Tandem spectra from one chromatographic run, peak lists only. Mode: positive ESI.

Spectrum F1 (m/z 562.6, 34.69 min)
179.0=190
209.0=270
281.2=317
390.7=308
426.9=209
478.7=201
494.3=193
495.2=306
501.4=193
503.5=291
529.5=237
530.5=999
531.2=192
532.7=180
536.3=189
546.9=429
547.9=401
562.5=416

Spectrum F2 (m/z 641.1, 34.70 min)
283.3=382
311.5=348
368.8=131
387.3=337
388.4=999
389.3=246
404.5=393
405.6=312
406.3=154
437.1=237
453.7=171
468.1=142
487.7=154
489.5=137
504.8=305
573.1=911
608.4=331
609.3=127

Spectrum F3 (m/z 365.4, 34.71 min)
125.9=148
184.9=548
203.1=999
237.2=123
240.2=52
249.3=50
262.3=540
264.9=59
270.3=54
277.2=107
290.3=64
297.1=63
305.2=190
307.3=560
322.3=50
333.2=443
347.2=310
365.2=114

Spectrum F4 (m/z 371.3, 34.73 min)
133.0=79
193.2=63
234.9=62
260.2=85
268.4=999
283.1=97
288.4=42
302.4=77
303.1=97
310.3=120
325.4=88
327.3=76
329.2=67
330.2=45
338.6=110
339.3=446
352.6=53
355.2=756

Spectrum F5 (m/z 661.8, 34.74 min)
433.6=39
439.4=342
456.4=63
461.4=999
462.5=119
467.5=31
489.5=52
525.2=68
592.9=110
615.0=34
626.5=226
628.8=71
629.7=33
642.6=118
643.7=233
644.5=142
645.4=40
661.8=33

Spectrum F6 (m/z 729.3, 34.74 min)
209.1=313
321.3=320
530.7=359
551.7=437
592.8=381
600.0=311
639.7=377
661.1=917
668.7=497
669.6=639
670.6=276
682.9=405
697.6=871
698.9=280
710.9=717
711.9=684
720.5=334
729.5=999

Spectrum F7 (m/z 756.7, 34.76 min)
483.5=559
498.4=999
499.6=274
605.2=260
656.5=665
668.1=291
688.3=714
697.6=487
698.7=467
699.6=293
711.7=325
723.2=305
724.2=671
725.6=350
737.7=266
738.6=508
739.4=244
756.7=939

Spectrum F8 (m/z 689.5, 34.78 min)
405.4=43
433.4=116
439.4=138
461.3=478
467.5=377
489.5=999
510.4=53
517.5=70
523.6=35
527.4=55
553.0=81
589.6=66
621.4=82
657.0=67
670.7=64
671.8=165
680.0=65
689.4=58

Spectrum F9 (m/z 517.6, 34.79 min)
306.0=81
331.2=83
371.2=135
372.9=99
380.9=150
387.2=82
393.1=77
407.3=72
408.3=86
430.5=72
448.9=620
457.3=188
460.3=181
485.4=138
499.4=235
501.5=95
502.7=131
517.4=999

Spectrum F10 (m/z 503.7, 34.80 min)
280.9=79
282.2=50
341.1=120
367.1=71
375.8=54
415.1=105
435.3=45
443.5=69
445.3=89
467.6=118
471.5=999
472.5=44
485.3=97
486.7=70
487.4=60
488.2=135
489.0=237
503.5=77

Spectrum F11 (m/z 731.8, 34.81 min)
303.8=245
395.5=215
402.9=156
415.4=182
594.9=881
607.6=200
619.0=444
629.8=218
663.0=999
663.7=228
672.7=197
686.7=178
695.8=270
699.5=427
701.8=290
713.7=811
715.4=200
731.7=207

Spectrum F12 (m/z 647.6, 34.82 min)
221.0=186
237.0=243
318.9=148
443.3=174
446.4=244
495.3=152
510.7=332
559.6=152
579.0=733
588.4=261
595.3=272
601.0=186
615.7=186
628.7=299
629.7=632
630.5=185
638.2=179
647.7=999

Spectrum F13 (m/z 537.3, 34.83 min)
264.3=100
281.3=999
282.3=558
295.3=156
299.3=290
357.4=71
384.8=107
401.1=141
403.9=53
446.0=68
469.2=449
477.5=70
504.7=59
505.4=105
507.7=98
518.5=233
519.5=166
527.9=53

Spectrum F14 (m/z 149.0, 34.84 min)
80.9=85
87.9=50
92.9=78
102.7=34
104.9=35
106.9=176
116.8=999
120.9=175
134.7=36
148.9=124

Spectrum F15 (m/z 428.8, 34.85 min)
185.1=341
187.2=235
301.3=397
302.2=513
309.3=966
315.8=296
317.1=350
325.3=727
340.9=971
345.3=246
361.1=832
368.2=349
371.3=380
387.2=586
396.2=559
397.2=919
410.3=393
411.4=999

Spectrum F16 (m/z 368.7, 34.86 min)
161.0=51
203.2=44
232.9=206
281.1=66
287.4=97
298.3=42
301.3=770
306.5=61
308.6=44
311.2=68
323.9=85
324.5=196
327.2=80
336.4=256
337.3=742
350.2=76
351.1=92
368.6=999

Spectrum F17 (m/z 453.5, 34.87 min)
179.0=31
233.0=41
244.8=34
283.1=25
317.1=173
336.8=37
368.8=45
383.3=31
385.3=999
393.2=92
395.4=113
407.2=55
417.5=66
420.6=81
421.5=225
432.8=24
435.4=121
442.9=51

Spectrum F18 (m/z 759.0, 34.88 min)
485.7=201
503.3=235
531.5=227
559.7=391
587.6=229
622.9=166
643.1=220
690.4=478
691.2=712
698.8=516
700.9=194
709.2=999
712.3=168
712.9=155
726.9=661
734.6=154
740.7=874
741.8=190

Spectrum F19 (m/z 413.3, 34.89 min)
171.0=75
189.1=117
269.3=68
273.1=62
277.3=77
281.2=70
301.1=999
302.3=70
329.3=92
338.5=61
339.2=82
345.0=136
353.2=74
380.5=100
381.4=276
392.6=58
394.7=89
395.4=93

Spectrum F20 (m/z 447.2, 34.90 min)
140.9=152
179.2=60
279.1=274
288.8=99
307.1=148
311.0=106
343.2=90
363.3=999
378.8=340
380.6=88
389.3=96
414.2=97
415.2=162
416.5=130
427.8=101
429.2=178
430.9=142
447.3=67

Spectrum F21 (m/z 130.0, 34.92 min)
74.0=187
83.9=25
97.8=21
99.8=999
101.8=119
112.9=27
130.1=200

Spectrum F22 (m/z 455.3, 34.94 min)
209.2=94
309.1=87
315.1=161
319.1=254
325.4=90
329.3=261
341.3=81
373.3=126
380.4=145
386.7=207
387.3=999
395.4=118
397.2=185
422.4=92
423.3=366
436.5=90
437.5=112
446.2=112

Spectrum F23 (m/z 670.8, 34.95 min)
293.6=451
358.2=403
429.0=742
429.8=474
439.6=327
532.5=361
534.7=944
544.3=351
600.2=378
602.2=584
603.1=295
613.6=707
627.9=296
635.2=605
638.4=292
639.6=999
654.9=334
657.6=424

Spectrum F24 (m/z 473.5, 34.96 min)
137.0=181
206.9=406
219.0=204
259.4=188
279.0=279
289.3=249
317.3=232
331.3=193
336.9=506
343.5=181
388.5=259
389.4=308
405.0=975
406.2=255
428.9=169
441.4=324
457.1=220
473.6=999

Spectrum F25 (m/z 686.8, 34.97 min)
254.1=284
357.2=438
369.6=563
438.5=241
440.5=597
441.6=255
468.5=629
469.5=340
549.8=335
550.9=435
602.8=292
618.7=999
622.6=300
627.9=561
643.7=244
654.4=564
655.6=581
686.9=431

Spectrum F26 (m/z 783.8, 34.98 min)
263.0=195
523.4=126
529.7=132
531.6=999
602.6=411
647.0=145
670.3=121
699.7=219
701.0=338
709.7=109
714.8=296
723.9=152
725.9=292
726.9=165
747.7=228
748.5=482
765.9=121
767.7=290

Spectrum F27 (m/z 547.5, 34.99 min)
221.2=502
253.2=227
255.2=198
277.1=269
329.4=194
353.0=272
407.3=219
410.7=999
413.2=547
462.9=304
478.2=194
479.1=848
489.1=205
491.4=191
501.3=230
515.2=751
519.5=306
529.7=820

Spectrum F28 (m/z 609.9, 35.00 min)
209.0=496
241.1=999
242.3=287
279.9=58
310.0=67
353.3=89
463.3=75
473.1=111
541.2=201
548.8=72
572.7=133
573.9=62
577.4=154
591.8=55
592.8=139
600.2=120
603.5=94
609.5=491

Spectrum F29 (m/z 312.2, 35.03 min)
115.1=642
142.9=724
176.0=714
205.0=392
224.0=676
237.1=548
242.4=559
243.3=362
244.1=584
253.2=335
262.2=391
269.2=871
279.2=790
280.0=759
294.2=999
295.4=737
298.5=417
312.4=496

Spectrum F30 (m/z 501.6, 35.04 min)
195.0=361
213.3=382
283.9=187
329.3=999
345.3=234
371.3=499
382.1=259
389.2=221
417.2=652
425.3=274
427.3=413
428.2=248
432.9=774
444.1=195
459.5=256
469.5=470
484.6=232
487.2=337

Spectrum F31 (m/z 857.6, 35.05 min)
527.9=203
534.1=197
758.1=217
765.7=250
768.9=325
769.8=349
782.9=363
796.4=692
797.3=999
798.1=430
798.9=552
810.7=320
812.0=488
821.0=245
824.8=251
826.0=471
838.6=580
839.9=933

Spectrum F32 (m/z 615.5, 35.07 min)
177.0=34
179.0=704
192.9=32
195.1=130
263.1=101
279.2=320
280.2=36
318.0=46
363.2=587
405.4=32
531.5=999
532.6=183
535.7=37
547.0=47
555.8=33
583.7=32
597.2=31
615.5=40

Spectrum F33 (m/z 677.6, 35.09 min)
309.2=142
357.0=175
496.1=218
533.7=147
541.0=651
541.8=440
557.4=742
558.4=162
573.7=207
600.0=198
603.7=147
609.1=734
619.6=246
635.5=204
644.9=250
645.9=303
658.7=309
677.5=999

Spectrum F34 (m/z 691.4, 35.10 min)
300.9=148
440.5=163
461.4=226
462.6=164
468.1=170
487.0=189
489.3=187
490.4=999
519.4=259
546.7=174
554.6=220
614.8=151
622.9=224
633.1=499
659.7=350
672.7=351
675.6=146
691.6=155

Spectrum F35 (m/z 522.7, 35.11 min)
270.4=326
281.3=88
298.5=465
305.0=200
386.9=135
387.5=115
436.2=142
438.8=145
454.1=610
455.2=622
473.0=110
489.9=498
490.9=618
491.8=150
504.2=113
505.3=297
513.4=226
522.7=999

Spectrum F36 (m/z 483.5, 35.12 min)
195.3=136
289.1=137
311.1=129
329.3=999
343.3=442
357.3=257
379.1=134
397.1=146
415.1=892
416.2=166
424.4=203
425.4=221
437.1=270
439.2=180
450.3=178
451.4=660
475.5=186
483.6=185

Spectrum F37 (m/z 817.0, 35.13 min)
495.7=308
547.4=197
560.7=267
665.0=224
680.9=351
696.8=528
701.0=242
730.6=381
742.6=205
748.6=431
756.9=304
759.1=258
770.5=247
784.9=422
785.8=508
786.8=244
798.9=731
816.7=999

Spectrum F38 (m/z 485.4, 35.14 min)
171.0=214
232.8=206
329.3=999
330.2=164
343.3=292
344.2=428
369.0=174
372.3=167
373.4=248
417.0=919
425.5=244
438.3=186
452.5=461
453.3=512
467.4=431
473.6=203
476.8=439
480.0=198

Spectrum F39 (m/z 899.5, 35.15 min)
725.7=228
762.7=300
767.9=327
798.6=448
814.6=460
825.8=243
838.2=272
838.9=455
839.6=411
841.1=445
842.0=476
853.9=226
866.2=624
867.1=228
867.9=295
881.1=999
882.0=530
899.8=436

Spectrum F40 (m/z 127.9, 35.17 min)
81.9=79
85.0=21
95.0=43
95.9=149
97.8=999
99.2=26
99.8=207
108.9=32
109.9=198
113.8=140

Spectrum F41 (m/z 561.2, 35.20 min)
209.0=160
237.3=118
307.4=128
345.3=129
372.9=114
425.0=130
447.3=119
476.8=180
493.1=999
498.3=129
503.2=243
522.0=127
529.6=424
543.5=258
551.9=112
554.0=174
560.8=174
561.5=554

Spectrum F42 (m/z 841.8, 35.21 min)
570.8=150
585.6=599
713.9=326
741.2=142
750.6=192
760.8=318
768.0=514
773.1=268
773.9=216
775.6=214
779.4=184
781.8=657
782.8=944
783.9=999
809.8=572
811.2=156
823.7=429
841.7=319

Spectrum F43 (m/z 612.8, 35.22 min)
312.6=754
323.5=717
324.5=323
353.7=526
357.2=353
358.2=404
468.4=357
483.3=846
529.5=587
539.0=343
544.7=985
545.4=384
553.1=500
566.9=380
580.5=999
581.6=614
593.6=689
597.0=473

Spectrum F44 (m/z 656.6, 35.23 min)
383.3=40
411.5=183
426.7=52
439.5=999
441.3=32
467.5=140
487.6=91
577.4=60
588.0=84
589.0=43
596.6=30
598.8=78
613.9=34
624.8=59
634.4=38
646.8=40
648.1=33
656.3=117

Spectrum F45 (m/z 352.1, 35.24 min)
222.9=329
223.9=248
225.0=169
232.0=121
248.3=115
281.0=196
282.3=129
283.9=274
293.1=386
306.3=148
310.2=141
311.2=999
318.6=114
319.3=375
333.3=224
335.9=267
339.9=197
352.3=521

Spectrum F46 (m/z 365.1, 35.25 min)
185.0=436
203.0=698
223.1=678
223.9=244
259.3=255
262.2=322
296.8=948
304.5=227
305.3=204
307.3=905
319.1=496
323.3=693
333.2=420
342.9=260
347.0=511
347.6=240
353.0=194
365.2=999

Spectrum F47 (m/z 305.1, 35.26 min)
185.2=168
212.5=510
215.0=175
219.3=192
232.8=210
236.9=999
259.1=316
261.0=306
269.3=181
272.6=297
273.2=655
282.2=226
287.0=815
290.7=173
293.9=172
295.3=279
303.5=224
305.2=538

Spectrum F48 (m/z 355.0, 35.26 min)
185.0=64
212.3=77
257.0=68
267.0=999
285.0=195
295.2=579
296.4=71
309.2=94
313.3=72
321.1=80
322.2=70
323.3=350
325.1=71
333.3=65
336.2=77
337.3=207
339.1=67
355.1=72

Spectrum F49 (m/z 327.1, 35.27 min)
112.7=104
183.1=146
225.1=85
226.2=157
255.3=93
258.7=77
267.1=72
268.0=116
268.9=197
280.9=429
283.2=99
285.2=120
295.2=999
299.0=116
306.0=161
309.3=185
314.8=77
327.3=108

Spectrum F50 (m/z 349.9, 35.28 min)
119.0=334
209.0=330
214.3=234
222.3=202
223.1=226
224.0=337
259.1=286
269.1=554
277.2=476
287.0=409
291.3=688
304.6=218
305.3=290
317.3=519
318.1=260
327.0=534
329.2=999
331.2=945

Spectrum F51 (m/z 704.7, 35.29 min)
402.4=125
575.6=132
585.4=358
586.5=999
587.6=177
636.0=185
637.0=319
642.7=127
645.7=149
659.1=239
659.8=122
663.1=147
669.3=139
676.3=125
677.3=102
686.3=254
687.1=260
695.4=251

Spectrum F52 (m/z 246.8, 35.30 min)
184.8=32
199.3=42
201.0=999
202.0=71
204.3=32
204.9=94
210.1=43
211.1=84
213.1=32
213.8=71
215.0=551
218.8=207
226.0=92
228.2=35
232.0=99
232.8=51
237.5=103
239.1=37

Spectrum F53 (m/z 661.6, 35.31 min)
405.4=64
411.5=81
433.4=159
439.5=304
461.5=999
462.8=50
467.6=92
489.5=210
495.7=42
517.4=120
584.1=41
593.0=70
603.7=40
616.2=42
625.4=62
630.0=59
642.8=135
643.7=86

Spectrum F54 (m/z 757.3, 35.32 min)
483.5=472
572.8=262
613.2=322
688.9=999
691.0=300
696.9=349
699.0=677
699.8=360
710.7=368
711.8=279
713.3=351
725.9=325
726.7=286
734.8=398
739.0=318
739.9=755
745.4=293
747.6=563

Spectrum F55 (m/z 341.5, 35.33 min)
146.0=46
205.3=129
206.1=999
207.2=98
212.9=54
214.0=116
215.1=504
215.8=159
223.9=42
285.2=48
295.2=78
299.2=63
309.1=127
313.3=40
323.0=48
326.8=47
332.2=60
341.4=106

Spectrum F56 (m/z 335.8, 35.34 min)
204.8=172
215.0=953
277.1=225
289.2=176
290.2=237
291.2=119
292.9=258
294.2=239
295.2=999
303.1=727
304.3=176
314.3=139
315.3=143
317.1=325
320.1=177
321.0=253
323.9=114
327.5=216

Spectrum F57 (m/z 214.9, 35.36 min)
140.8=88
158.9=35
168.0=53
169.0=30
170.8=999
182.1=31
183.0=195
185.0=22
186.8=554
196.3=23
200.7=23
214.9=142

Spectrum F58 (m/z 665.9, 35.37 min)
341.6=999
342.4=706
441.8=143
499.2=479
500.0=311
536.4=175
597.3=218
600.4=170
619.9=191
630.9=161
632.8=226
634.7=149
637.0=151
637.7=274
649.5=192
656.3=232
657.0=183
665.9=508

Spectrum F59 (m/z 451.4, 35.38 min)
321.1=999
322.3=166
323.3=150
371.4=263
375.2=163
383.0=323
391.1=238
393.4=340
405.1=184
410.3=290
419.6=446
421.9=252
433.3=209
434.5=198
441.4=467
442.0=290
442.7=372
451.3=464

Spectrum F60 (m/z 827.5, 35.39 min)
237.3=200
570.6=999
571.5=358
696.8=375
725.9=206
753.8=220
757.1=247
759.0=544
766.9=278
767.9=921
768.9=700
769.9=815
781.1=296
784.0=382
795.9=302
808.8=409
809.9=404
827.8=568

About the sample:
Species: Actaea racemosa
MS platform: LTQ XL
Preparation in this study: Plant material and supplements extracted; some extracts fractionated by water-methanol steps; analysed by LC-MS/MS on an LTQ XL.
Material: commercial supplement
Dataset: Analysis of botanicals and botanical supplements by LC-MS/MS-based molecular networking: approaches for annotating plant metabolites and authentication
